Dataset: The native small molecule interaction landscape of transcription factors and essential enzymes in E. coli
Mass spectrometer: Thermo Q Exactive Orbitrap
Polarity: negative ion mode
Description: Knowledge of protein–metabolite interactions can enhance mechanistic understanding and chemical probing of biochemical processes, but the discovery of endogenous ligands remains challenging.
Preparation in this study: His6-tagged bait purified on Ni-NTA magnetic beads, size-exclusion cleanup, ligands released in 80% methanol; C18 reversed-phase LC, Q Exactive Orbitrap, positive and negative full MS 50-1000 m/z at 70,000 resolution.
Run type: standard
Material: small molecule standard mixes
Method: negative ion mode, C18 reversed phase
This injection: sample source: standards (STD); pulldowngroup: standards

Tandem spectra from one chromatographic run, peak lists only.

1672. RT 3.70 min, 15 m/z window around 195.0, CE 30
big peaks [above 33% of base peak]: 125.096 139.111 183.102. mid-size peaks [8-33%]: 57.033 58.993 61.987 97.064 99.924 111.080 125.087 126.099 140.115 142.924 150.915 153.913 155.107 158.060 160.841 160.975 162.838 163.003 168.962 170.936 170.999 172.884 176.894 190.998 194.905.

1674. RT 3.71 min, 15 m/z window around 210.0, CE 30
big peaks [above 33% of base peak]: 142.924 180.965. mid-size peaks [8-33%]: 116.927 144.008 152.970 159.007 160.934 162.954 170.998 181.965 182.962 197.991 204.029 207.011. small peaks [below 8%]: 57.033 79.956 118.965 134.959 141.927 143.923 146.960 158.011 159.938 171.041 177.902 186.913 192.006 208.960.

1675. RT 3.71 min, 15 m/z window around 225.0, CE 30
big peaks [above 33% of base peak]: 196.943. mid-size peaks [8-33%]: 142.924 152.933 163.063 170.943 178.932 180.928 194.980 198.938 211.134 218.031 219.027 224.937. small peaks [below 8%]: 59.012 71.049 94.979 97.064 99.007 116.927 141.927 167.143 168.948 180.965 185.061 185.875 222.077 223.096 224.071.

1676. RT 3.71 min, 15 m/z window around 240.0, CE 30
big peaks [above 33% of base peak]: 59.012 78.984 87.007 103.000 116.927 146.960 174.955 181.159 194.926 196.943 210.958 225.149 234.059 239.067. mid-size peaks [8-33%]: 57.033 97.064 118.965 142.924 150.915 164.083 173.024 178.931 194.907 197.154 200.880 228.870 236.987 238.952.

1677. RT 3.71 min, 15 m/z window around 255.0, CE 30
big peaks [above 33% of base peak]: 253.050. mid-size peaks [8-33%]: 130.016 131.012 208.076 210.904 212.900 254.053 255.233. small peaks [below 8%]: 59.012 115.919 116.927 146.960 174.955 195.175 209.061 209.080 218.030 221.842 223.063 224.046 225.054 232.946 238.899 242.059 255.034.

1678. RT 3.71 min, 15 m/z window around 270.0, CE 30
big peaks [above 33% of base peak]: 269.045. mid-size peaks [8-33%]: 117.033 149.023 151.002 270.049. small peaks [below 8%]: 107.012 225.055.

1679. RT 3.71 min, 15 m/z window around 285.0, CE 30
big peaks [above 33% of base peak]: 120.961 130.982 146.960 174.955 285.040. mid-size peaks [8-33%]: 102.988 118.965 121.029 132.980 133.028 145.028 148.956 151.003 158.977 183.012 255.029 265.074 283.264 285.079. small peaks [below 8%]: 57.033 79.956 107.012 160.976 164.926 220.928 222.924 264.066 283.025.

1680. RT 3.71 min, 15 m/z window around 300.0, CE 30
big peaks [above 33% of base peak]: 146.960 174.955 297.152 299.128. mid-size peaks [8-33%]: 109.028 118.965 123.044 183.011 269.118 297.113 298.035 298.155 300.131. small peaks [below 8%]: 121.028 122.036 136.931 164.926 175.958 184.014 197.026 213.054 224.070 251.033 264.030 281.033 284.032 298.117 299.097.

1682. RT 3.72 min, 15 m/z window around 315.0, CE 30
big peaks [above 33% of base peak]: 146.960 174.955 183.011 309.154 311.167 313.111. mid-size peaks [8-33%]: 57.033 59.012 61.987 79.956 82.698 87.007 99.044 118.965 150.953 160.976 178.948 184.015 196.943 220.928 228.829 236.906 264.901 269.046 284.875 288.882 310.159 315.183.

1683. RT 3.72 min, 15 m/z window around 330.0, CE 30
big peaks [above 33% of base peak]: 183.011 269.045 325.183. mid-size peaks [8-33%]: 57.033 68.994 71.987 87.007 91.755 96.958 121.029 123.044 151.002 166.992 207.711 210.905 236.907 238.901 299.130 321.059 326.188 327.128. small peaks [below 8%]: 53.487 57.950 256.907.

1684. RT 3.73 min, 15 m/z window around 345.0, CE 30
big peaks [above 33% of base peak]: 59.012 91.761 146.960 183.011 268.036 310.923 339.200 341.141. mid-size peaks [8-33%]: 51.130 54.331 55.619 57.033 69.320 75.757 78.668 83.530 156.551 174.955 180.966 184.014 193.704 196.943 220.929 238.939 266.934 269.041 282.929 340.203.

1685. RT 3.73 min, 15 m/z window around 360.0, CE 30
big peaks [above 33% of base peak]: 131.036 146.960 183.011 189.018 196.943 236.906 264.901 280.896 308.890 321.064 326.902 344.070 355.195. mid-size peaks [8-33%]: 53.711 54.101 54.145 57.033 69.846 117.769 224.939 297.154 316.874 339.108 356.947.
